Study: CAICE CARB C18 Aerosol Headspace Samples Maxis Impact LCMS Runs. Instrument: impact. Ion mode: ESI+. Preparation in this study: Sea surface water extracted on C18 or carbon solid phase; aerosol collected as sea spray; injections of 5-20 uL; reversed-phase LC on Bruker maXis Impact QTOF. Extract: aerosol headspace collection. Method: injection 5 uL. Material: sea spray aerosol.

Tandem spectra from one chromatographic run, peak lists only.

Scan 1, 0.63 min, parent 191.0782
[104.050,8], [131.061,100], [132.065,16], [145.077,49], [146.080,6],
[173.072,47], [174.076,10]

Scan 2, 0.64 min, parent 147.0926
[104.050,5], [119.062,20], [131.063,68], [132.071,100], [133.073,14],
[147.094,65]

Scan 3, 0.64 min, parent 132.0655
[51.005,8], [52.969,7], [58.912,7], [64.003,8], [68.003,8],
[92.048,39], [93.058,8], [104.049,53], [105.048,13], [117.066,8],
[118.052,25], [129.043,7], [132.069,100]

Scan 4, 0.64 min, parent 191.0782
[104.049,12], [131.062,100], [132.066,14], [145.077,42], [146.081,6],
[173.073,51], [174.075,6]

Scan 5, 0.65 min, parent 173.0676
[55.969,7], [68.959,8], [85.957,12], [92.052,14], [98.949,12],
[104.050,10], [113.965,10], [119.063,19], [131.061,80], [132.069,100],
[133.075,10], [145.078,26], [146.085,5], [159.094,17], [159.113,5]

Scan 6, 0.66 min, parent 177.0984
[104.049,9], [118.051,7], [119.060,13], [131.061,100], [132.067,26],
[133.073,9], [145.076,6], [158.084,7], [159.093,91], [160.095,12],
[175.127,7]

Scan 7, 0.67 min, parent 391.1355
[54.982,5], [66.056,6], [77.876,5], [98.974,5], [108.007,5],
[117.982,5], [119.054,5], [131.055,5], [132.069,5], [132.074,5],
[141.958,5], [146.874,7], [147.093,100], [148.096,27], [148.125,7],
[149.087,6], [149.124,6], [183.043,6], [185.039,6], [187.983,6],
[193.047,7], [211.039,6], [211.112,8], [213.070,11], [217.877,6],
[221.041,11], [227.053,5], [245.070,6], [248.946,5], [261.044,6],
[265.064,5], [270.940,5], [327.012,7], [330.159,7], [349.171,7],
[374.168,5]

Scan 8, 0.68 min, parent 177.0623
[104.049,9], [119.060,7], [131.061,100], [132.068,48], [133.072,5],
[145.077,10], [159.092,47], [160.098,7], [175.121,6]

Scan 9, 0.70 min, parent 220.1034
[93.051,7], [93.969,7], [98.975,26], [102.969,7], [104.049,6],
[106.069,8], [108.073,8], [111.052,6], [111.904,6], [119.060,51],
[120.063,10], [131.061,100], [132.067,27], [133.127,6], [134.958,10],
[145.045,8], [145.080,6], [149.053,6], [156.069,14], [156.980,7],
[157.077,47], [158.085,18], [159.094,13], [161.073,9], [162.031,7],
[164.996,7], [174.099,6], [175.084,11], [185.068,6], [185.982,8],
[192.118,19], [202.094,8], [203.083,21], [203.120,9]

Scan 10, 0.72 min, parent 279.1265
[92.015,15], [98.976,21], [119.065,38], [131.062,32], [132.072,43],
[133.079,29], [142.015,14], [145.078,17], [147.091,100], [148.092,20],
[152.987,17], [154.935,13], [159.055,24], [160.012,15], [160.067,16],
[172.097,13], [173.109,32], [182.088,12], [182.132,14], [183.093,19],
[184.090,15], [187.088,15], [189.096,19], [199.109,13], [201.103,17],
[202.107,13], [215.118,34], [219.105,16], [225.110,20], [231.113,12],
[241.098,15], [243.116,100], [243.999,12], [244.127,21], [245.107,13],
[261.122,30]

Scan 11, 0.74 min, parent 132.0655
[51.916,7], [90.991,9], [91.042,8], [92.050,100], [92.942,8],
[93.051,15], [93.890,9], [104.050,56], [105.052,7], [105.897,8],
[106.063,11], [118.052,40], [132.069,83]

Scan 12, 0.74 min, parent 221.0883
[91.035,12], [98.971,30], [98.993,8], [103.058,9], [105.046,9],
[107.861,14], [116.989,9], [118.059,14], [128.008,10], [130.069,9],
[131.058,28], [132.067,42], [133.089,10], [140.868,10], [143.064,9],
[143.126,18], [145.075,17], [151.007,9], [155.068,10], [156.073,20],
[157.078,100], [158.083,34], [159.091,16], [161.077,10], [169.077,21],
[170.087,18], [172.105,14], [173.072,8], [175.089,62], [182.097,10],
[185.077,27], [192.114,12], [202.103,11], [203.087,23], [203.122,11],
[204.090,8]

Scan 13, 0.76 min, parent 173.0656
[45.073,10], [102.940,10], [104.049,12], [107.081,15], [119.066,27],
[131.062,60], [131.875,9], [132.068,100], [132.104,14], [133.072,21],
[134.015,11], [134.946,10], [142.091,12], [144.957,11], [145.079,32],
[146.092,9], [157.080,10], [159.088,11], [160.110,10], [164.034,8],
[171.092,8]

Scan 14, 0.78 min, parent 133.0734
[59.091,2], [76.057,2], [77.944,2], [84.084,2], [86.032,2],
[88.013,2], [91.042,3], [92.050,14], [93.050,3], [104.049,13],
[104.076,2], [105.044,2], [106.060,4], [118.051,7], [119.057,2],
[131.061,45], [133.077,100]

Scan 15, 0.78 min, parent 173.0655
[91.054,6], [92.047,9], [97.090,12], [98.977,7], [104.053,6],
[109.060,7], [111.044,9], [114.120,9], [117.062,7], [119.066,10],
[121.048,7], [126.964,10], [130.007,5], [131.058,28], [132.069,100],
[132.953,9], [133.071,9], [135.867,7], [145.078,24], [145.151,6],
[146.083,6], [150.079,9], [150.972,10], [157.073,10], [159.091,9],
[160.032,7]

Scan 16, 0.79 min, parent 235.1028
[104.047,7], [131.061,38], [132.068,32], [145.078,7], [156.070,22],
[157.078,23], [158.084,11], [169.077,32], [171.093,92], [172.097,11],
[173.109,16], [175.089,100], [176.090,10], [199.089,66], [200.093,6],
[217.099,25]

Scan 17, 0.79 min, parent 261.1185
[68.044,8], [98.976,33], [107.092,9], [131.016,10], [131.061,28],
[132.068,28], [145.078,37], [146.081,11], [147.094,22], [156.075,8],
[158.010,8], [158.086,13], [159.055,8], [160.053,9], [170.090,10],
[171.970,8], [173.068,15], [173.110,13], [177.003,13], [182.084,15],
[183.093,17], [184.098,13], [187.093,9], [187.124,13], [191.016,10],
[194.991,9], [195.091,8], [197.110,21], [199.125,10], [201.107,18],
[215.120,100], [217.129,8], [218.035,8], [225.102,20], [243.113,31],
[244.110,16]

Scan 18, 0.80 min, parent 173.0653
[47.954,8], [60.044,12], [98.984,7], [103.100,8], [104.055,11],
[105.066,7], [113.965,8], [119.059,11], [121.159,5], [126.973,7],
[129.047,14], [130.916,8], [131.062,51], [131.875,7], [131.970,16],
[132.068,100], [133.080,19], [145.081,15], [146.085,19], [146.135,13],
[149.994,13], [155.055,5], [156.067,14], [157.072,15], [158.089,11],
[159.094,10], [167.100,5], [169.074,9], [171.092,10]

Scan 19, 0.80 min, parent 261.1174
[93.032,16], [98.976,88], [116.840,21], [116.985,44], [119.002,16],
[129.059,16], [131.063,65], [132.069,52], [132.092,16], [133.082,16],
[133.957,16], [136.933,17], [145.081,49], [146.089,18], [147.088,56],
[148.178,16], [159.002,25], [169.076,36], [173.109,26], [182.085,22],
[183.091,33], [184.075,17], [184.093,17], [197.110,39], [198.105,26],
[198.126,27], [199.125,19], [201.105,18], [202.108,16], [204.999,19],
[215.120,100], [215.173,16], [225.100,42], [233.133,20], [243.112,52],
[244.113,16]

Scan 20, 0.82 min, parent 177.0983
[93.067,6], [93.974,5], [98.975,16], [101.019,5], [104.046,6],
[104.065,4], [116.973,4], [118.049,5], [119.061,14], [120.060,4],
[131.062,34], [132.068,71], [133.072,22], [134.141,4], [140.953,4],
[143.067,4], [145.077,16], [146.089,5], [147.054,5], [156.060,4],
[158.090,5], [159.092,100], [161.098,8], [169.898,5], [175.124,34]

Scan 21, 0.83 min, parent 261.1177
[98.975,57], [103.970,9], [116.061,11], [119.060,10], [129.072,10],
[131.058,23], [132.067,12], [145.078,9], [146.084,9], [157.075,14],
[157.974,9], [159.088,9], [169.077,26], [171.088,15], [173.080,10],
[173.103,16], [174.115,10], [176.093,9], [176.130,9], [182.094,9],
[183.088,16], [197.070,19], [197.110,18], [198.081,12], [199.129,15],
[201.105,17], [210.038,9], [215.118,31], [217.096,9], [225.068,14],
[227.115,11], [243.117,18], [244.133,9], [245.097,11], [245.137,10],
[261.122,100]

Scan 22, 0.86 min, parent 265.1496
[97.061,24], [120.050,12], [121.080,12], [131.060,60], [132.070,40],
[132.955,20], [133.078,37], [142.027,15], [145.075,87], [147.094,13],
[157.074,29], [159.093,21], [161.071,29], [170.083,21], [173.127,13],
[183.093,26], [184.098,17], [185.073,27], [186.066,19], [196.116,19],
[198.111,12], [199.124,97], [200.121,34], [209.120,12], [211.122,20],
[217.137,36], [218.135,16], [227.072,14], [227.124,28], [229.135,100],
[230.135,26], [245.098,28], [246.098,14], [247.147,25], [263.103,16],
[263.131,18]

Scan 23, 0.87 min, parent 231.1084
[98.021,24], [99.044,22], [114.014,26], [119.063,26], [130.958,23],
[130.977,22], [131.061,79], [132.069,93], [133.071,41], [136.919,26],
[141.965,39], [145.079,44], [148.988,23], [156.070,34], [157.078,23],
[158.084,32], [161.066,24], [167.977,24], [169.074,37], [170.088,32],
[171.056,40], [171.095,82], [173.098,22], [175.089,29], [175.111,31],
[185.111,100], [186.113,51], [189.000,26], [195.098,25], [197.110,36],
[198.935,28], [203.076,27], [213.101,62], [213.174,38], [215.113,35],
[217.110,27]

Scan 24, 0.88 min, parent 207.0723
[104.049,15], [131.061,100], [132.066,12], [133.077,5]

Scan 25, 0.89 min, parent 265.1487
[98.980,11], [111.076,10], [119.060,15], [131.062,22], [132.070,12],
[133.078,9], [145.010,12], [145.077,34], [156.065,11], [159.094,14],
[161.072,21], [169.075,12], [170.083,15], [172.098,14], [173.077,10],
[174.074,9], [183.090,21], [185.071,12], [185.105,14], [197.115,12],
[199.127,37], [200.086,9], [203.087,14], [211.123,23], [217.099,16],
[218.137,14], [220.125,10], [227.118,10], [229.136,100], [230.138,12],
[231.146,11], [245.094,40], [246.103,10], [263.104,10], [263.133,9],
[265.152,18]

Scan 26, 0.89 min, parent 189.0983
[92.045,6], [104.048,6], [108.032,7], [110.956,6], [112.959,9],
[112.997,9], [119.058,12], [121.026,6], [130.080,8], [131.062,100],
[132.068,97], [132.999,6], [133.058,8], [133.077,13], [138.097,7],
[143.060,8], [145.077,51], [146.078,27], [147.970,7], [156.071,15],
[157.077,6], [157.084,8], [158.078,11], [164.042,8], [171.092,9],
[173.070,29], [173.107,26], [187.019,7]

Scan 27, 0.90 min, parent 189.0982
[51.985,4], [54.016,6], [67.923,4], [81.115,4], [87.989,4],
[104.052,7], [104.070,5], [108.063,5], [110.119,5], [114.948,5],
[118.976,5], [119.059,12], [119.882,5], [122.941,4], [131.061,100],
[132.069,53], [133.074,8], [140.929,4], [142.960,6], [145.077,50],
[146.084,24], [147.085,5], [150.967,4], [154.072,5], [156.067,12],
[157.072,11], [158.083,13], [159.095,8], [161.069,5], [163.058,5],
[169.078,4], [171.091,21], [173.076,15], [173.108,21], [187.092,5]

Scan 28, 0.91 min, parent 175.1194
[50.970,5], [98.974,10], [98.996,4], [118.055,6], [119.060,12],
[131.062,37], [132.068,100], [133.029,5], [133.069,12], [143.060,6],
[145.077,29], [146.082,10], [149.999,5], [157.079,11], [159.093,53],
[160.002,4], [160.096,7]

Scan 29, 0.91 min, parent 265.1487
[102.963,14], [131.059,38], [131.134,13], [132.068,37], [133.076,38],
[137.061,11], [145.035,10], [145.076,68], [146.088,22], [146.968,10],
[147.058,17], [149.967,11], [157.999,11], [158.066,10], [159.065,11],
[159.089,16], [161.066,14], [169.077,13], [170.085,15], [171.094,12],
[172.099,22], [173.107,12], [183.096,27], [197.111,13], [199.124,57],
[200.086,12], [200.127,20], [201.097,13], [211.121,16], [217.138,16],
[229.134,100], [230.136,25], [245.090,19], [245.131,17], [247.144,24],
[263.142,12]

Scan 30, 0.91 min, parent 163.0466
[90.033,13], [117.045,68], [119.057,4], [145.041,100], [146.044,7]

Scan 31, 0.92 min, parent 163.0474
[90.032,20], [117.045,79], [118.049,7], [132.070,5], [135.059,5],
[145.041,100], [146.042,12], [163.051,57]

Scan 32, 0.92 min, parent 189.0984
[104.052,10], [118.052,4], [119.059,12], [131.060,100], [132.068,79],
[133.074,5], [145.042,5], [145.075,42], [146.081,14], [156.070,5],
[157.004,4], [157.075,6], [158.085,9], [159.095,7], [163.049,6],
[171.096,7], [173.108,24]

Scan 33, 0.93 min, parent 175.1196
[92.048,7], [98.975,10], [113.950,4], [118.059,4], [118.982,5],
[119.060,16], [131.064,54], [132.068,100], [133.071,6], [142.960,4],
[144.029,5], [145.075,9], [146.080,7], [150.972,5], [157.080,4],
[159.092,51], [160.097,11], [173.116,5]

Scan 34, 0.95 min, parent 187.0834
[118.050,5], [119.060,11], [131.061,56], [132.069,42], [133.074,10],
[145.077,16], [146.084,8], [157.080,4], [159.093,100], [160.095,13],
[171.093,5]

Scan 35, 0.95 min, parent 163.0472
[82.094,4], [90.034,7], [117.045,60], [118.050,6], [120.065,4],
[128.015,4], [132.066,12], [145.040,100], [145.078,6], [146.045,11],
[163.051,38]

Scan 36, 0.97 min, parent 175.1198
[92.052,4], [98.976,7], [119.059,6], [131.061,23], [131.969,6],
[132.068,100], [132.959,8], [133.071,10], [145.077,8], [146.076,6],
[157.073,6], [158.089,8], [159.093,35], [160.095,5], [175.122,56]

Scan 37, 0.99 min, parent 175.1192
[84.007,6], [86.981,5], [92.047,7], [98.972,9], [104.045,6],
[105.127,6], [118.067,10], [119.061,10], [127.000,5], [131.061,73],
[132.068,100], [132.961,12], [133.038,6], [133.072,20], [134.074,5],
[143.067,4], [143.093,8], [144.071,5], [145.075,20], [146.087,10],
[147.089,5], [156.963,6], [158.188,5], [159.025,5], [159.068,8],
[159.095,46], [159.134,9], [160.092,10], [161.100,5]

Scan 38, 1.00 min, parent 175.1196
[98.975,13], [104.050,7], [106.058,4], [119.066,7], [120.073,4],
[131.060,39], [132.068,100], [133.075,11], [138.066,4], [145.079,28],
[146.080,6], [155.045,4], [155.975,4], [156.075,4], [157.074,5],
[159.092,48]

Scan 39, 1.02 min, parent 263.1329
[92.873,8], [99.974,11], [102.966,7], [104.048,9], [119.063,17],
[131.061,37], [132.070,32], [132.993,7], [133.076,24], [136.045,8],
[142.967,7], [146.083,8], [157.072,16], [159.091,25], [160.099,10],
[169.073,11], [170.080,9], [171.100,7], [174.106,9], [175.087,11],
[181.078,7], [183.095,9], [184.102,16], [197.043,8], [197.110,21],
[199.124,47], [200.134,22], [201.106,16], [202.111,13], [209.111,18],
[227.121,100], [228.120,22], [245.128,57], [246.130,9], [247.119,8],
[247.133,10]

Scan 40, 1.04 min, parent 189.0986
[54.041,4], [75.898,5], [92.049,8], [103.980,5], [104.049,7],
[109.064,6], [111.976,7], [114.945,6], [115.057,4], [119.059,59],
[120.063,6], [131.061,63], [132.030,4], [132.069,37], [133.074,9],
[135.101,4], [143.069,7], [144.068,6], [145.076,100], [146.081,13],
[147.098,4], [156.073,6], [158.061,4], [158.085,5], [159.094,16],
[160.122,4], [171.055,5], [171.094,8], [173.109,26], [189.102,24]
